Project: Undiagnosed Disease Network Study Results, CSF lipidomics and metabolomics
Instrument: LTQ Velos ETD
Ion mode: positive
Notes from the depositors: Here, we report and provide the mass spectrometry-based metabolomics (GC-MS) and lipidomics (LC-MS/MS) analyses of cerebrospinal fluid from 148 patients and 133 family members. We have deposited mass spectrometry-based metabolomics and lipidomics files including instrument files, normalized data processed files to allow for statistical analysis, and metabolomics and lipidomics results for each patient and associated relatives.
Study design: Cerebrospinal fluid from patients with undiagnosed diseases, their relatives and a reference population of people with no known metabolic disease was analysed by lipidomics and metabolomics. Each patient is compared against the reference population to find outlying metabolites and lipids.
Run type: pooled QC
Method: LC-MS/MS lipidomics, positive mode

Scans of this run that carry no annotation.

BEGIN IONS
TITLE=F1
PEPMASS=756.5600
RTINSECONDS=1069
184.037 999
697.312 49
671.158 37
738.634 29
698.366 18
737.921 18
739.457 18
696.311 17
720.333 13
747.545 12
721.669 12
672.120 11
699.301 11
639.313 10
END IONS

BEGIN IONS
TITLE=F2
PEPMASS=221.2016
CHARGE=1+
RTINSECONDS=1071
203.123 999
175.041 299
204.097 295
179.195 266
163.121 264
165.201 239
161.173 233
193.194 157
177.125 115
162.053 90
137.177 88
113.059 74
189.012 69
125.112 69
109.097 45
165.922 37
135.103 36
151.192 35
123.153 32
97.088 32
153.034 32
152.138 28
196.939 27
136.098 23
155.177 21
180.100 21
218.163 18
57.009 17
END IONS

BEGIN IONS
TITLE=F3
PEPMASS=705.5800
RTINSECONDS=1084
184.074 999
185.077 260
186.078 105
125.000 17
END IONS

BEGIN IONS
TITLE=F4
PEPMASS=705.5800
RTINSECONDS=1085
184.057 999
185.032 312
687.617 132
186.122 116
686.633 37
END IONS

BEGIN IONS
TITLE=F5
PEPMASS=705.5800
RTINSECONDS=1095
184.074 999
185.077 259
186.078 108
125.000 16
END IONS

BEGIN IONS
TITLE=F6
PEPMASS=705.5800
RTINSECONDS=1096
184.023 999
184.992 301
687.579 165
186.037 126
686.838 31
688.254 24
237.074 14
647.470 13
645.434 12
238.112 11
END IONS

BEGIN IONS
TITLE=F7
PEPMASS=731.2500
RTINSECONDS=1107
184.074 999
237.080 610
238.081 264
185.077 151
311.099 33
163.061 25
312.100 24
125.000 24
END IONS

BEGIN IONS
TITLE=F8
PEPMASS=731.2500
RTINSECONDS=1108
682.200 999
184.053 477
681.320 460
237.072 115
185.051 81
712.625 65
238.067 41
680.440 35
311.209 15
END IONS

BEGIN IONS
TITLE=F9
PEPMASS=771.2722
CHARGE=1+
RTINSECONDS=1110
162.956 999
184.074 662
711.434 310
712.437 168
549.490 130
550.481 48
574.761 44
351.377 43
504.149 36
377.090 36
212.999 36
554.641 36
730.005 36
413.301 35
168.905 34
768.671 33
471.686 33
528.177 32
94.095 32
284.006 32
731.727 32
697.669 31
329.878 31
END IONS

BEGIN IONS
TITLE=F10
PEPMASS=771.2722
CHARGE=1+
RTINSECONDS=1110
711.490 999
712.457 555
587.502 34
184.079 19
753.317 18
762.305 14
588.517 12
END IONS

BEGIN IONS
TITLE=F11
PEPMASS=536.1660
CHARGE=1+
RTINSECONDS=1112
281.052 999
299.062 611
149.045 464
415.038 402
344.977 168
147.066 156
341.019 148
326.967 141
221.085 128
223.064 95
359.030 93
167.056 49
225.044 38
239.096 36
355.071 30
207.033 19
399.006 13
503.109 13
297.083 11
283.030 11
END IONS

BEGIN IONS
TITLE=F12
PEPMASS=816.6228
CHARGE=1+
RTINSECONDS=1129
758.690 999
799.737 946
502.323 640
675.614 481
478.292 288
757.571 285
631.619 267
780.627 267
798.759 224
797.787 215
781.596 199
688.429 103
756.588 82
504.492 71
786.581 67
676.629 63
503.299 55
184.055 55
560.175 54
385.340 52
633.627 48
796.630 43
686.546 39
772.933 36
297.266 33
663.636 33
782.824 33
759.631 31
END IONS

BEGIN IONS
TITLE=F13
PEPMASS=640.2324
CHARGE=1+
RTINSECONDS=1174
237.076 999
371.098 162
311.083 153
385.081 68
459.083 50
355.055 42
207.024 26
533.151 23
519.119 22
369.102 21
445.068 16
623.640 14
223.049 13
608.325 12
622.956 11
END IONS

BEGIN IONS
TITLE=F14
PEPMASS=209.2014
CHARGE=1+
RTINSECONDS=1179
191.048 999
182.171 608
149.080 560
167.128 483
139.108 436
152.163 262
192.187 219
153.115 132
124.092 111
163.136 54
151.143 53
181.105 49
135.159 45
173.176 41
165.017 39
137.170 38
111.058 24
95.100 22
177.194 20
121.063 20
109.042 18
107.141 13
168.079 13
125.143 11
END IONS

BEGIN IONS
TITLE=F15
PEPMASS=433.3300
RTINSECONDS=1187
275.148 999
289.050 971
127.097 775
141.111 770
85.097 433
293.116 330
416.271 304
307.254 265
148.983 206
415.299 200
99.056 187
320.873 118
322.954 94
373.132 82
414.676 61
424.890 58
345.258 46
397.246 46
303.226 41
375.226 36
313.243 34
389.180 33
398.235 33
319.116 32
287.275 28
289.906 24
167.063 22
392.206 22
END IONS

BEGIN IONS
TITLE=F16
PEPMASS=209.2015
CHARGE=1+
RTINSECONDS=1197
191.077 999
149.042 578
167.070 384
139.116 377
152.184 327
124.146 143
192.223 134
135.160 116
151.152 101
166.134 100
163.162 66
139.984 48
181.056 45
113.135 33
165.177 24
133.124 22
177.177 21
206.223 21
125.061 21
95.028 21
168.210 20
126.062 15
107.078 14
103.100 12
99.136 11
END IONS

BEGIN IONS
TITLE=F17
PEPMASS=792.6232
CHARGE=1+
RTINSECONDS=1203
184.074 999
104.107 317
478.330 238
262.253 80
774.585 72
612.113 42
159.002 35
420.315 31
346.842 31
173.872 30
93.958 29
502.970 29
END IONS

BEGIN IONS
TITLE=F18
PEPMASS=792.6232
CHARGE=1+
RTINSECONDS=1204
774.655 999
734.584 745
478.393 534
651.555 438
664.176 223
184.069 193
612.736 111
733.166 79
479.417 59
756.743 54
775.509 53
607.819 28
785.449 19
747.812 18
735.297 18
756.013 18
626.433 17
772.547 17
755.011 17
614.636 17
239.221 17
762.546 16
507.276 16
630.666 16
521.551 14
710.851 14
417.374 14
490.460 14
END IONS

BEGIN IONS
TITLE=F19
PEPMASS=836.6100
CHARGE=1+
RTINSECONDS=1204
184.044 999
185.020 143
836.608 118
580.221 86
478.288 74
479.277 70
579.219 65
186.040 41
776.516 22
551.328 13
END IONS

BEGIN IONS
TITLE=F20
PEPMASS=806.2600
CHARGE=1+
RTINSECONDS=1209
237.080 999
239.076 240
238.080 236
311.098 59
163.061 26
313.096 23
223.064 20
312.100 16
472.249 15
207.069 13
225.045 11
END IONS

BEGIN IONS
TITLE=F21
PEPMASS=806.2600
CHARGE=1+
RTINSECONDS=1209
757.177 999
237.044 114
756.253 100
238.016 33
239.134 31
535.173 14
755.041 11
776.337 11
311.100 11
END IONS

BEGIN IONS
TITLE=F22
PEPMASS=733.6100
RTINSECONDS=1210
184.054 999
185.071 201
715.656 101
186.086 58
714.798 19
END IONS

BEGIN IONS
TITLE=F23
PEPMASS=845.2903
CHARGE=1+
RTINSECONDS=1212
760.571 999
478.259 681
784.619 659
774.654 615
504.379 559
785.628 455
505.367 341
506.365 155
786.597 153
479.346 132
815.452 129
588.405 113
783.550 110
762.451 82
782.476 76
518.503 70
549.361 66
787.682 61
579.606 59
578.677 59
480.354 57
704.428 55
589.282 55
562.418 54
794.088 53
812.811 49
789.329 48
798.796 48
END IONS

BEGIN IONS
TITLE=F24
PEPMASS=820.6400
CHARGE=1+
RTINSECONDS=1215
782.572 999
762.600 359
783.593 352
184.147 193
761.533 111
803.508 46
504.411 32
478.261 27
798.551 16
791.786 16
749.515 16
651.677 16
602.165 14
635.352 12
END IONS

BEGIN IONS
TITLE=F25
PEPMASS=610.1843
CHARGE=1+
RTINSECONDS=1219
355.071 999
221.085 314
281.052 218
285.010 211
400.985 157
149.045 142
299.062 131
267.000 123
415.038 100
239.096 86
147.066 47
418.996 42
344.977 35
326.966 28
489.057 22
225.043 18
167.056 14
341.019 13
268.979 11
339.039 10
END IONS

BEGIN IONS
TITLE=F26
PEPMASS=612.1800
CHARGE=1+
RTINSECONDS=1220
357.068 999
355.070 559
221.085 349
356.071 337
149.045 206
402.983 187
285.010 178
281.052 176
283.049 150
223.081 147
287.007 147
417.035 125
299.062 119
267.000 97
301.060 94
239.095 88
222.085 86
268.997 76
286.011 73
282.052 63
147.066 63
400.985 61
401.985 51
268.000 49
420.995 48
241.092 45
300.063 40
151.042 40
END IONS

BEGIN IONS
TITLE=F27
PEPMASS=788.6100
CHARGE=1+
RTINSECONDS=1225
184.070 999
185.048 238
186.019 101
523.395 13
771.637 12
END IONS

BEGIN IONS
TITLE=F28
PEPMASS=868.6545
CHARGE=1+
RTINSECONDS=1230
526.331 999
146.982 963
504.346 742
600.506 664
625.518 637
724.492 403
603.535 389
506.361 322
749.513 250
808.576 245
783.567 245
578.517 202
751.501 198
242.920 179
223.041 165
212.026 157
165.965 155
414.804 153
104.108 152
115.978 147
258.862 140
294.684 138
108.908 137
390.451 130
365.953 126
END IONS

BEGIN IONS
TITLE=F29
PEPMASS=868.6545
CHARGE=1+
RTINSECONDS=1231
810.601 999
808.594 585
783.602 525
526.416 237
809.534 189
504.442 119
832.652 102
506.388 62
685.496 51
833.557 50
584.116 47
850.867 39
586.385 38
824.577 37
851.645 35
530.402 35
816.627 28
749.638 26
834.569 24
603.491 22
612.275 21
849.771 21
786.723 20
848.839 20
784.374 19
819.289 15
840.241 14
781.851 14
END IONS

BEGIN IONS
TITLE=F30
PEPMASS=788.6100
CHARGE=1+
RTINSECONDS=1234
184.062 999
185.034 253
186.049 89
771.592 38
729.476 20
770.701 17
END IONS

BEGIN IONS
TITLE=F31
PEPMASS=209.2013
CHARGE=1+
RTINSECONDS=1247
191.096 999
149.042 506
167.080 388
139.103 354
152.160 261
192.216 222
124.144 142
153.159 115
151.086 90
168.097 57
138.155 53
181.106 44
135.165 33
173.121 30
123.119 25
121.120 22
177.183 21
126.093 21
95.122 19
111.117 19
206.942 19
180.203 18
107.084 18
133.132 15
125.022 11
136.156 10
END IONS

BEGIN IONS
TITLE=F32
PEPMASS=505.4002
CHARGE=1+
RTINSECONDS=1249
496.842 999
487.355 844
447.323 839
488.422 557
445.201 478
497.450 455
446.402 239
449.478 208
470.338 188
469.293 132
405.332 131
442.306 113
283.344 110
475.855 107
461.282 107
392.970 106
235.161 99
345.403 99
421.378 99
441.280 96
408.399 92
448.321 90
429.336 88
329.239 83
271.203 81
167.919 80
417.410 73
193.043 72
END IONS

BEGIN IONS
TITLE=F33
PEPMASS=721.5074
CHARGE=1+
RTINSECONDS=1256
663.620 999
184.222 914
666.287 334
703.738 330
578.625 309
683.456 301
307.160 286
623.488 284
465.297 269
704.801 260
625.826 238
195.109 235
373.284 233
597.521 232
521.799 218
391.349 182
185.092 179
574.473 179
611.286 151
478.344 144
684.513 143
385.174 141
333.873 140
658.881 137
596.689 136
298.275 135
572.027 125
461.509 125
END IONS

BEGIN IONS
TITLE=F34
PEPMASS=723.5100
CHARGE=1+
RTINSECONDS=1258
664.486 999
599.610 499
705.427 386
706.449 379
663.549 370
665.368 74
662.842 51
638.154 40
577.473 35
661.565 33
641.278 30
598.727 27
680.493 25
309.340 25
608.533 23
714.163 23
607.445 22
635.444 21
666.936 19
353.060 18
421.424 18
679.200 17
609.304 17
623.386 16
389.224 16
593.374 15
617.604 15
399.381 14
END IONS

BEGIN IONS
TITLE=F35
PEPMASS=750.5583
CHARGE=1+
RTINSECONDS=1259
184.077 999
663.453 147
185.126 113
625.602 60
691.384 48
496.381 37
186.082 35
690.349 29
626.593 23
692.642 22
687.638 20
732.473 20
733.685 17
664.750 13
303.312 13
688.988 12
675.878 12
706.532 12
441.324 11
390.356 11
643.568 11
521.484 10
END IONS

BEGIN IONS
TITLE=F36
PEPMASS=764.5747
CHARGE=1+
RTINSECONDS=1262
102.128 999
184.074 113
746.422 24
185.077 22
496.252 18
387.288 13
683.211 12
495.234 11
227.234 11
321.257 11
180.159 11
483.267 11
522.353 11
685.047 10
120.063 10
END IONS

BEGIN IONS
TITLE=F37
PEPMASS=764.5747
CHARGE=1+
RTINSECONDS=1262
663.499 999
746.507 971
184.111 514
747.461 455
378.256 422
387.326 315
185.986 246
704.809 222
728.660 198
404.181 195
726.716 195
734.461 190
522.449 183
735.657 165
493.485 154
729.589 152
584.726 128
479.230 126
679.264 126
703.769 126
706.471 125
476.168 118
547.376 114
748.559 106
432.243 98
623.437 95
227.279 94
634.473 90
END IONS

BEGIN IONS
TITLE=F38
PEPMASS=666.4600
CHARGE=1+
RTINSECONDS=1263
498.277 999
497.273 994
554.339 973
553.336 570
496.271 380
610.402 320
441.212 139
552.331 118
442.215 105
609.397 91
440.208 83
495.265 42
283.263 30
141.094 19
213.255 18
163.801 18
140.033 17
442.826 17
405.196 16
193.073 16
510.169 16
176.004 16
623.851 15
108.892 15
92.987 15
114.943 14
END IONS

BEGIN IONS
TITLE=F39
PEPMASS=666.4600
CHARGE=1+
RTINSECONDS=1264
610.466 999
609.658 408
554.382 110
553.385 69
608.636 36
611.400 15
552.433 14
649.566 13
648.561 12
END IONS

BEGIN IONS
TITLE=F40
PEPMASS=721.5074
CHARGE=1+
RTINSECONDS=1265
184.199 999
663.566 837
703.564 715
185.126 656
522.511 547
664.294 353
549.195 271
661.684 270
660.988 259
355.240 201
677.162 180
422.486 167
704.570 165
573.318 158
685.675 151
482.404 139
518.325 120
186.203 80
283.276 73
517.091 65
END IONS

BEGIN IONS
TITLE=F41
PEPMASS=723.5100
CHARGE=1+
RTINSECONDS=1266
664.531 999
705.479 679
663.511 666
706.559 510
599.677 274
608.494 85
598.792 64
579.347 53
649.537 46
477.243 44
309.348 43
577.684 40
353.198 40
625.659 38
593.252 35
665.417 33
574.415 31
687.490 28
423.313 28
586.660 26
548.449 24
680.189 23
523.507 22
519.372 20
177.194 20
638.351 19
605.092 18
621.355 18
END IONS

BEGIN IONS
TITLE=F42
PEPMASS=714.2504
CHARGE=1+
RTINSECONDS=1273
237.051 999
311.036 157
371.056 145
355.026 83
445.070 71
385.045 65
459.095 62
207.024 61
533.061 36
607.141 31
222.967 23
429.066 18
221.095 17
END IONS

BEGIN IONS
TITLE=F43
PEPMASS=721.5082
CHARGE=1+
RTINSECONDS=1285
184.025 999
185.031 74
661.342 67
703.604 59
636.348 38
704.362 37
663.534 36
591.452 27
685.466 20
665.445 18
662.439 17
531.337 14
677.261 12
489.295 12
633.543 12
327.354 11
702.900 11
END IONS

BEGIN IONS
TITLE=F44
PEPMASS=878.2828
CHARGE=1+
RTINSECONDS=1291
829.321 999
828.664 177
237.074 165
607.205 40
311.093 26
533.159 18
355.080 16
371.106 14
207.098 12
385.122 11
445.228 11
459.148 10
END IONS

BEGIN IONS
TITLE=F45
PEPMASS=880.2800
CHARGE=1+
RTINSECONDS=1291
237.080 999
238.080 251
239.076 222
311.099 52
163.061 46
223.065 32
207.069 26
313.096 21
312.098 17
281.050 13
221.085 11
225.045 10
END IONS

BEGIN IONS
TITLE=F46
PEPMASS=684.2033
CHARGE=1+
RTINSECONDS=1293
341.019 999
355.071 638
359.030 626
221.085 437
429.090 354
149.045 256
225.044 251
281.052 183
285.011 162
400.986 157
239.096 118
299.062 113
207.033 100
147.066 91
267.000 91
475.005 69
223.064 64
418.997 41
415.039 32
295.104 29
167.056 28
324.988 24
489.057 24
209.012 19
342.999 12
344.978 11
END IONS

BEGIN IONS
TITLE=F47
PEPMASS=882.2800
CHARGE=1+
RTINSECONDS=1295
237.080 999
239.076 559
238.080 442
240.078 82
163.061 56
313.096 50
241.073 35
223.065 33
311.098 27
312.101 25
207.068 19
225.061 18
209.066 17
357.068 15
224.064 12
314.101 12
165.057 12
774.063 12
283.049 12
315.090 10
END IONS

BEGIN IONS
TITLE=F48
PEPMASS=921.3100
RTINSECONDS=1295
860.757 999
861.706 863
862.691 435
836.641 426
904.561 339
835.585 338
903.573 294
863.496 253
311.362 187
397.214 139
492.396 136
891.519 127
607.227 115
885.178 111
819.840 106
665.042 100
683.832 99
771.873 94
775.753 88
883.728 84
349.411 82
870.883 76
357.347 76
818.581 76
319.163 73
680.993 69
788.623 67
471.327 67
END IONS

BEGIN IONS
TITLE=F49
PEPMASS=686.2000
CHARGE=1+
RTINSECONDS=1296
343.016 999
341.018 909
361.027 765
221.085 690
357.068 653
355.071 578
359.030 571
342.019 563
431.088 525
149.045 524
225.044 411
360.030 356
356.071 322
281.052 232
429.089 224
223.080 222
285.010 216
402.984 212
239.096 202
147.066 188
222.086 176
430.090 161
283.049 150
207.033 131
477.003 121
287.008 120
227.040 105
299.063 99
END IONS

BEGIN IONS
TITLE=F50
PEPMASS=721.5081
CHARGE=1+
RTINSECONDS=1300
184.074 999
185.077 90
123.857 42
243.833 40
287.752 40
143.840 40
154.871 39
209.966 38
363.141 37
150.887 37
685.462 36
99.978 35
266.111 35
END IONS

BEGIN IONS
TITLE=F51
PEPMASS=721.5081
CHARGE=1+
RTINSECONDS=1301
184.019 999
703.675 948
704.600 933
661.514 909
663.326 626
591.225 516
685.313 425
633.464 360
617.552 300
636.626 285
481.317 250
547.606 249
702.996 248
548.351 233
607.487 233
664.106 229
643.362 227
645.531 227
185.133 224
283.278 223
635.828 220
687.441 211
401.279 206
535.544 206
412.948 204
623.835 203
479.404 202
621.196 198
END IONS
